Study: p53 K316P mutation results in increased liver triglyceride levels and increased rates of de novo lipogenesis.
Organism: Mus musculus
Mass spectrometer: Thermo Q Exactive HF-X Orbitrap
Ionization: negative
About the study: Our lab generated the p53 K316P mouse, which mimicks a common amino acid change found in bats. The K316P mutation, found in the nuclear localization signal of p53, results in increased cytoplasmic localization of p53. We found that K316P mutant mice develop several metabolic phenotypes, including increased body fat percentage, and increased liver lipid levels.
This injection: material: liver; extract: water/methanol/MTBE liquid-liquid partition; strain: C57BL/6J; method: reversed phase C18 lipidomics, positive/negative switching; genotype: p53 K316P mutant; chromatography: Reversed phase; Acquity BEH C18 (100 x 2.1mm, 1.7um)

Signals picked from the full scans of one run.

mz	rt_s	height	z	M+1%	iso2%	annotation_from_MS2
1652.0917	519	1.5e6	1	116	-
771.5193	526	1.7e7	1	48	12
864.5335	527	1.3e6	1	73	48
874.5618	529	9.5e7	1	53	17
814.5409	529	2.7e7	1	52	15
810.5092	529	7.8e6	1	49	15	C47H74NO8P [M-H]-
1704.1244	529	4.0e6	1	107	69
942.5494	529	3.3e6	1	55	18
734.4776	529	2.1e6	1	51	-
881.5197	530	1.1e7	1	57	20	PI 38:6, C47H79O13P [M-H]-
736.4933	530	9.9e6	1	46	29
798.5307	530	6.3e6	1	54	15
1590.0545	530	3.6e6	1	93	49
1566.0529	530	1.2e6	-	-	-
588.4674	531	5.6e6	1	32	-
907.5355	531	2.7e6	1	39	17
760.4934	533	6.9e7	1	48	13	C43H72NO8P [M-H]-
828.4809	533	3.3e6	1	53	-	C44H72NNaO10P-
1654.1085	533	2.0e6	1	94	-
1521.9904	533	1.2e6	1	76	-
1540.0396	534	3.7e6	1	101	54
824.5463	535	7.3e7	1	52	16	PC 36:5, C44H78NO8P [M+HCOO]-
764.5248	535	2.6e7	1	47	11
745.5512	535	3.2e6	1	48	13	SM 34:2;O2, C39H77N2O6P [M+HCOO]-
685.5296	535	2.9e6	1	51	-
1604.0914	535	2.5e6	1	115	-
892.5325	535	2.4e6	1	43	17
1407.0459	535	1.7e6	1	71	41
632.4940	535	1.7e6	1	46	-
1628.0926	535	1.2e6	1	69	-
848.5462	537	1.3e7	1	50	-
821.5351	537	3.1e6	1	54	17
789.5248	537	2.3e6	-	-	-
797.5355	538	2.2e6	-	-	-
900.5775	540	3.8e6	1	74	19
854.4968	540	1.7e6	1	81	-
1567.0588	540	1.3e6	-	-	-
629.5161	540	1.2e6	1	60	-
806.4991	541	2.1e7	1	50	-	C44H73NO10P-
774.5303	541	1.4e7	1	45	15
714.5088	541	5.4e6	1	49	12
832.5147	541	3.6e6	-	-	-
719.4666	541	2.1e6	1	56	-
925.5059	541	1.7e6	1	42	-
786.5091	542	5.2e7	1	51	14
836.5458	542	4.9e6	1	43	-
1592.0682	542	3.2e6	1	134	50
1612.0561	542	1.4e6	-	-	-
857.5197	544	1.9e8	1	50	16
850.5616	544	1.9e8	1	52	17
790.5406	544	6.0e7	1	47	12
1656.1228	544	8.0e6	1	100	56
1613.0644	544	4.9e6	1	96	60
918.5484	544	2.4e6	1	43	-
800.5460	545	1.0e8	1	51	14	C42H78NO8P [M+HCOO]-
740.5247	545	3.9e7	1	46	13	C41H76NO8P [M-H]-
1606.1066	545	1.0e7	1	92	61
1663.0807	545	6.4e6	1	105	50
1556.0899	545	3.3e6	1	104	58
1689.0969	545	3.2e6	1	112	57
862.5627	545	2.7e6	1	45	-
883.5352	546	1.3e8	1	54	17	PI 38:5, C47H81O13P [M-H]-
1542.0543	546	3.3e6	1	110	-
1639.0805	546	2.6e6	1	103	-
1742.0613	546	1.3e6	1	89	-
1492.0387	548	3.7e6	1	95	-
1630.1077	548	2.1e6	1	90	-
736.4933	549	6.5e7	1	48	11
824.5462	549	4.9e7	1	48	-
764.5245	549	1.7e7	1	48	-
1516.0384	549	3.1e6	1	102	67
1580.0901	549	2.4e6	1	118	-
804.4809	549	2.2e6	-	-	-
868.5327	549	1.3e6	-	-	-
760.4932	550	1.7e7	1	48	-
909.5508	550	1.4e6	-	-	-
833.5199	553	4.6e7	1	47	15	PI 34:2, C43H79O13P [M-H]-
812.5245	553	5.3e6	1	67	18
769.5038	553	4.1e6	1	49	-
823.5511	553	4.0e6	-	-	-
1582.1046	553	3.7e6	1	103	39
1632.1192	553	2.1e6	1	109	53
826.5621	554	2.3e8	1	49	15
766.5405	554	8.0e7	1	42	11
1608.1223	554	1.6e7	1	90	48
894.5484	554	3.5e6	1	40	15
1615.0796	554	3.2e6	1	70	-
878.5833	554	2.9e6	-	-	-
1676.1118	554	1.6e6	1	96	53
1659.1455	554	1.6e6	-	-	-
1641.0917	554	1.6e6	1	84	-
1590.0692	554	1.3e6	1	60	-
795.5186	554	1.3e6	1	56	-
859.5354	556	3.0e7	1	52	17	PI 36:3, C45H81O13P [M-H]-
748.4935	556	6.2e6	1	45	14
1544.0708	557	6.4e6	1	89	42
1564.0613	557	2.0e6	1	89	41
1494.0498	557	1.8e6	1	82	-
762.5093	558	7.9e7	1	47	-	PE 38:6, C43H74NO8P [M-H]-
782.4993	558	2.7e7	1	48	13
812.5492	558	7.1e6	1	50	-
774.5075	558	5.4e6	1	52	12
733.5519	558	4.0e6	1	49	-	SM 33:1;O2, C38H77N2O6P [M+HCOO]-
695.4667	558	3.4e6	1	53	-	PA 36:4, C39H69O8P [M-H]-
673.5301	558	2.8e6	1	50	-
830.4974	558	2.8e6	1	66	-
752.5243	558	2.4e6	1	66	-
789.5272	558	1.4e6	-	-	-
712.4937	559	2.5e7	1	44	11
808.5148	559	8.0e6	1	50	17
838.5624	561	6.8e6	1	62	21
778.5407	561	2.3e6	1	54	-
804.4817	561	2.2e6	1	51	-
745.5041	562	4.8e7	1	43	12
736.4938	562	3.4e7	1	44	-
815.5327	562	4.6e6	-	-	-
773.5351	564	1.1e7	1	38	-
1542.0550	564	1.8e6	1	94	-
800.5464	565	4.7e7	1	44	12
740.5242	565	1.6e7	1	50	14
1666.1004	565	1.8e6	-	-	-
1571.0870	565	1.3e6	-	-	-
1606.1071	566	1.0e7	1	89	59
1632.1220	566	3.5e6	1	106	77
1568.0703	566	3.3e6	1	114	-
919.5526	566	3.0e6	-	-	-
1724.1101	566	2.7e6	1	121	78
1589.0620	566	1.3e6	-	-	-
480.3096	566	1.2e6	-	-	-
850.5618	568	9.4e8	1	52	16
790.5406	568	3.1e8	1	50	16	C45H78NO8P [M-H]-
1656.1238	568	1.3e8	1	108	60
1544.0700	568	6.3e6	1	100	-
1596.1061	568	4.3e6	-	-	-
788.5476	568	3.9e6	1	52	-
851.0319	568	3.8e6	-	-	-
840.5329	568	3.2e6	1	53	31
728.5243	568	1.5e6	-	-	-
1682.1390	569	3.1e7	1	109	64
850.1068	569	4.6e6	-	-	-
790.1340	569	2.0e6	-	-	-
719.4670	569	1.6e6	-	-	-
876.5772	570	1.3e8	1	59	18
816.5563	570	3.9e7	1	48	15
918.5495	570	5.2e6	-	-	-
814.5642	570	4.4e6	1	66	-
1709.1566	570	4.1e6	1	55	-
871.5342	572	1.5e7	1	56	17	PI 37:4, C46H81O13P [M-H]-
867.5512	572	1.9e6	-	-	-
1620.1130	572	1.3e6	1	119	-
738.5090	573	9.2e7	1	43	-
750.5089	573	4.7e7	1	42	-	PE 37:5, C42H74NO8P [M-H]-
712.4933	573	3.5e7	1	46	11
771.5194	573	2.2e7	1	51	-	PG 36:3, C42H77O10P [M-H]-
773.5338	573	1.3e7	-	-	-
745.5042	573	9.7e6	-	-	-
736.4936	573	8.4e6	-	-	-
869.5567	573	6.8e6	1	58	-
724.4933	573	6.5e6	-	-	-	PE 35:4, C40H72NO8P [M-H]-
799.5504	573	5.8e6	-	-	-
897.5500	573	4.5e6	-	-	-	PI 39:5, C48H83O13P [M-H]-
353.2007	573	3.4e6	-	-	-
797.5348	573	3.1e6	1	63	-
770.5143	573	2.7e6	-	-	-
325.1843	573	2.4e6	-	-	-
754.5418	573	2.0e6	-	-	-
857.5185	573	1.6e6	-	-	-
843.5383	573	1.2e6	-	-	-
740.5479	574	2.2e8	1	43	11
265.1481	574	1.4e7	1	13	-
739.5431	574	1.1e7	-	-	-
885.5504	574	9.1e6	1	43	18
808.5143	574	8.8e6	1	44	24
293.1795	574	5.0e6	-	-	-
309.1743	574	3.4e6	-	-	-
844.5484	574	3.2e6	-	-	-
397.2268	574	2.1e6	-	-	-
339.1997	574	1.8e6	-	-	-
834.5297	574	1.8e6	-	-	-
806.4985	574	1.6e6	-	-	-
441.2530	574	1.4e6	-	-	-
902.5928	575	9.8e6	1	51	-	C50H84NO8P [M+HCOO]-
842.5729	575	2.2e6	-	-	-
840.5761	575	1.3e6	-	-	-
909.5512	578	5.3e7	1	50	16	PI 40:6, C49H83O13P [M-H]-
1568.0700	578	9.8e6	1	107	-
830.4969	578	8.9e6	1	43	18
1594.0832	578	3.6e6	1	105	-
753.5434	578	2.9e6	-	-	-
1526.0232	579	8.3e7	1	94	53
762.1218	579	5.0e6	1	47	-
452.2781	579	1.7e6	-	-	-
762.5090	581	9.6e8	1	49	14
762.8776	581	4.6e6	-	-	-
1544.0705	582	1.6e8	1	96	52
1552.0386	582	2.0e7	1	107	57
1494.0560	582	4.5e6	1	118	-
327.2328	582	4.1e6	-	-	-
826.5620	583	8.0e8	1	50	-
766.5406	583	2.4e8	1	47	-
788.5248	583	2.2e8	1	51	-	C45H76NO8P [M-H]-
1608.1227	583	1.2e8	1	91	52
1570.0854	583	6.7e7	1	95	50
218.7270	583	5.2e6	-	-	-
1578.0545	583	2.2e6	1	133	-
255.2329	583	2.0e6	-	-	-
1634.1381	584	4.1e7	1	105	59
776.5464	584	1.8e7	1	47	16
1596.1028	584	1.0e7	1	104	60
716.5244	584	8.1e6	1	42	-
1558.1077	584	7.0e6	1	83	-
1465.0780	584	3.9e6	1	106	63
852.5773	586	2.1e8	1	54	16
792.5565	586	6.8e7	1	50	14
687.5454	586	3.6e7	1	41	-
1529.1294	586	1.2e7	1	88	51
1660.1538	586	6.6e6	1	115	66
1491.0922	586	3.0e6	-	-	-
894.5477	586	3.0e6	1	71	-
747.5669	587	4.2e7	1	47	13
814.5405	587	9.3e6	-	-	-
782.6393	587	6.8e6	-	-	-
834.5308	588	1.0e8	1	54	16	C46H77NO10P-
878.5929	588	1.5e7	1	55	-
747.4997	588	9.6e6	1	57	-
1618.0986	588	2.8e6	-	-	-
1584.1232	590	1.7e7	1	96	-
1520.0726	590	9.2e6	1	82	-
1592.0930	590	6.9e6	1	109	70
1667.1128	590	4.2e6	1	135	-
818.5726	590	3.8e6	-	-	-
302.2182	591	4.1e6	-	-	-
864.5774	591	3.4e6	-	-	-
885.5514	592	1.2e9	1	50	16
802.5619	592	7.6e8	1	48	14
742.5406	592	2.8e8	1	44	11
1560.1229	592	1.4e8	1	99	49
1643.1134	592	8.8e7	1	104	52
1772.1083	592	1.4e7	1	105	61
911.5664	592	8.9e6	1	68	22	PI 40:5, C49H85O13P [M-H]-
802.1625	592	3.4e6	1	52	-
803.9846	592	2.5e6	-	-	-
1586.1363	593	3.5e7	1	108	63
1669.1268	593	1.3e7	1	106	54
218.7293	593	6.1e6	-	-	-
279.2328	593	4.5e6	-	-	-
743.4859	593	3.9e6	-	-	-	C40H73O10P [M-H]-
953.5363	593	1.9e6	-	-	-
1496.0703	596	6.5e7	1	87	48
1522.0857	596	6.5e7	1	88	38
1625.0643	596	4.7e6	1	106	58
1653.0886	596	2.8e6	-	-	-
764.5245	597	5.5e8	1	47	13
738.5090	597	4.7e8	1	43	-
747.5199	597	8.7e7	1	45	11	PG 34:1, C40H77O10P [M-H]-
1504.0385	597	4.1e7	1	93	49
1530.0542	597	2.8e7	1	75	44
1478.0236	597	2.0e7	1	99	47	C82H147N2O16P2-
1548.1005	597	1.6e7	1	84	47
1651.0824	597	5.1e6	-	-	-
303.2330	597	4.8e6	-	-	-
806.4966	597	4.4e6	-	-	-
688.4928	597	2.6e6	-	-	-
1513.0488	597	2.5e6	-	-	-
1572.1024	600	7.2e6	1	94	86
832.5129	600	4.9e6	1	56	-
797.5364	600	4.1e6	-	-	-
698.5589	600	3.0e6	-	-	-
861.5510	601	9.7e7	1	49	14
852.5771	601	5.1e7	1	47	-
792.5562	601	1.8e7	1	49	-
790.5396	601	1.6e7	1	52	-	PE 40:6, C45H78NO8P [M-H]-
1568.0923	601	4.2e6	1	99	64
1618.1043	601	3.3e6	1	126	-
1636.1553	602	3.7e6	1	89	-
1623.0666	602	1.8e6	-	-	-
1182.8248	602	1.4e6	-	-	-
828.5775	604	3.1e8	1	52	16
810.5305	604	2.1e8	1	51	14	C44H77NO10P-
768.5561	604	1.0e8	1	49	13	C43H80NO8P [M-H]-
854.5922	604	4.5e7	1	56	14
746.5142	604	3.1e7	-	-	-
723.4982	604	2.2e7	1	52	13	PA 38:4, C41H73O8P [M-H]-
1612.1531	604	2.0e7	1	99	48
1594.1063	604	1.2e7	1	98	52
837.5480	604	4.1e6	1	30	-
896.5650	604	3.2e6	-	-	-
689.5609	604	3.0e6	1	49	-
1557.1059	604	2.1e6	-	-	-
1589.1490	604	1.3e6	-	-	-
714.5089	605	3.2e8	1	43	11
1498.0860	605	3.1e7	1	95	45
1525.1049	605	1.8e7	1	44	10
794.5716	605	1.4e7	1	49	11
776.5231	605	1.3e7	1	44	12	PE 39:6, C44H76NO8P [M-H]-
1430.0233	605	1.2e7	1	76	37
772.5298	605	8.5e6	-	-	-
1480.0384	605	4.3e6	-	-	-
1472.0697	605	4.2e6	1	81	58
749.5823	605	3.7e6	-	-	-
1551.1184	605	2.6e6	-	-	-
737.5841	605	2.3e6	-	-	-
1454.0235	605	2.0e6	1	81	-
740.5247	606	2.3e8	1	48	-
1456.0386	606	1.5e7	1	72	42
780.5562	606	9.5e6	1	37	12
797.6067	606	6.8e6	1	47	-
529.5337	606	6.1e6	1	45	-
782.4970	606	4.2e6	1	50	-
1510.0864	606	3.4e6	1	82	80
730.5399	606	2.9e6	1	43	-
866.5921	606	2.2e6	-	-	-
1527.0359	606	2.0e6	1	88	-
1489.0480	606	1.4e6	-	-	-
773.5347	607	4.0e7	1	49	14
840.5768	607	2.7e7	1	56	16
575.5391	607	8.7e6	1	45	-
1482.0511	607	7.3e6	1	77	33	C82H151N2O16P2-
808.5123	607	3.6e6	1	46	-
1536.1022	607	3.5e6	1	91	-
1552.0507	607	2.9e6	1	77	43
1486.0842	607	2.2e6	-	-	-
1508.0639	607	1.4e6	-	-	-
1505.0451	607	1.3e6	-	-	-
1506.0546	609	4.2e6	-	-	-
911.5667	610	1.2e7	1	55	19	PI 40:5, C49H85O13P [M-H]-
955.5541	610	3.1e6	1	51	-
265.1479	610	3.0e6	-	-	-
1671.1423	610	2.4e6	-	-	-
1699.1009	610	2.2e6	-	-	-
887.5668	611	2.9e8	1	53	16	PI 38:3, C47H85O13P [M-H]-
838.5982	611	1.2e7	1	57	-
812.5827	611	1.0e7	1	50	-
904.6087	612	1.1e7	1	56	14
786.5305	612	6.4e6	1	47	-	C42H77NO10P-
778.5773	612	3.8e6	1	61	-
752.5614	612	3.5e6	1	35	-
844.5887	612	3.3e6	1	48	-
899.5670	614	1.2e7	1	49	18	PI 39:4, C48H85O13P [M-H]-
1598.1175	614	9.3e6	1	92	81
1721.1621	614	5.4e6	1	126	67
1739.2051	614	1.9e6	-	-	-
327.2328	614	1.2e6	-	-	-
878.5932	615	5.6e8	1	54	16
818.5722	615	1.6e8	1	51	15
1712.1864	615	5.4e7	1	104	60
816.5780	615	2.5e7	1	53	-
1574.1173	615	9.3e6	1	97	53
756.5564	615	8.9e6	1	42	10
1644.1237	615	5.8e6	1	97	67
1650.1713	615	5.7e6	1	105	61
946.5801	615	5.6e6	1	55	17
1662.1718	615	4.8e6	1	85	57
1688.1859	615	4.3e6	1	93	53
1624.1319	615	2.8e6	1	132	51
868.5628	615	2.8e6	1	46	52
1780.1714	615	2.5e6	1	89	-
1636.1549	615	2.5e6	1	74	-
895.5836	615	1.9e6	-	-	-
766.5397	618	3.7e7	1	46	-
709.5528	618	1.3e7	1	45	-
1556.1071	618	9.8e6	1	96	53
778.5390	618	3.7e6	1	48	-
1586.1215	618	3.1e6	1	108	50
1582.1232	618	2.9e6	1	108	75
1543.1459	618	2.0e6	1	83	-
1453.8646	618	1.6e6	1	50	-
722.5142	619	1.1e8	1	44	11
752.5246	619	3.8e7	1	50	13
799.5502	619	2.0e6	1	45	-
761.5345	619	1.8e6	-	-	-
791.5046	619	1.5e6	-	-	-
1490.0573	619	1.4e6	-	-	-
820.5141	619	1.1e6	1	62	-
748.5299	620	4.5e7	1	48	14
775.5490	620	2.9e6	-	-	-
788.5816	620	2.3e6	1	59	-
1533.1076	620	1.5e6	1	38	-
1473.0528	620	1.4e6	-	-	-
836.5452	621	6.1e6	1	56	18
1426.8437	621	2.8e6	-	-	-
671.4667	621	2.0e6	-	-	-
824.5463	621	1.5e6	1	49	-
814.5971	621	1.4e6	-	-	-
913.5827	623	2.5e7	1	53	19	PI 40:4, C49H87O13P [M-H]-
1452.8589	623	2.1e6	-	-	-
816.5554	624	2.4e7	1	49	-	PE 42:7, C47H80NO8P [M-H]-
776.5553	624	1.2e6	-	-	-
1582.0855	625	1.7e7	1	93	58
858.5281	625	6.4e6	1	50	-
1626.1465	625	5.7e6	1	86	-
843.5967	625	1.6e6	-	-	-
790.5405	627	4.6e8	1	49	14
778.5616	627	8.9e7	1	45	12
1600.1321	627	7.2e7	1	99	50
1550.1166	627	3.1e7	1	85	52
718.5400	627	3.1e7	1	43	11
881.6113	627	1.7e7	1	29	-
1524.1012	627	1.6e7	1	90	44
821.5909	627	4.0e6	1	34	-
